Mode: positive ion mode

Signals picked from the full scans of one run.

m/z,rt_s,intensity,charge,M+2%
118.944,1146,4.7e1,-,-
184.971,1146,5.1e0,-,-
118.946,1146,3.9e1,-,-
100.933,1146,1.1e1,-,-
163.943,1147,1.8e1,-,-
101.041,1148,7.1e0,-,-
154.998,1148,4.1e0,-,-
133.943,1148,4.1e0,-,-
142.967,1148,9.9e0,-,-
107.070,1149,3.0e0,-,-
138.973,1150,2.0e0,-,-
176.974,1150,4.1e0,-,-
149.060,1150,4.1e0,-,-
143.954,1151,1.6e1,-,-
114.967,1151,1.5e1,-,-
114.082,1151,7.8e0,-,-
145.936,1151,4.9e1,-,-
117.940,1151,4.6e1,-,-
128.950,1151,2.9e1,-,-
272.872,1152,2.0e0,-,-
135.949,1153,3.3e1,-,-
118.942,1153,4.5e1,-,-
297.086,1153,4.1e0,-,-
365.797,1153,3.0e0,-,-
101.043,1154,5.1e0,-,-
236.945,1154,4.1e0,-,-
119.964,1154,3.0e0,-,-
223.066,1155,5.1e0,-,-
129.953,1155,5.1e0,-,-
111.039,1155,1.2e1,-,-
106.993,1155,6.1e0,-,-
108.953,1155,3.0e0,-,-
187.932,1155,3.0e0,-,-
107.954,1156,2.0e1,-,-
141.005,1156,5.4e0,-,-
217.867,1156,4.1e0,-,-
134.980,1157,3.0e0,-,-
146.942,1158,2.0e1,-,-
179.064,1158,3.0e0,-,-
158.965,1158,5.7e1,-,-
115.965,1158,5.2e0,-,-
131.931,1159,5.1e0,-,-
163.938,1159,2.1e1,-,-
137.962,1159,4.1e0,-,-
118.945,1160,3.9e1,-,-
117.932,1161,2.9e1,-,-
150.060,1162,5.1e0,-,-
363.816,1162,2.0e0,-,-
258.889,1163,1.4e1,-,-
156.965,1163,7.1e0,-,-
101.053,1163,5.2e0,-,-
111.964,1164,3.0e0,-,-
159.982,1164,1.0e1,-,-
221.045,1165,5.1e0,-,-
146.965,1165,4.1e0,-,-
259.888,1167,3.0e0,-,-
101.037,1167,3.4e0,-,-
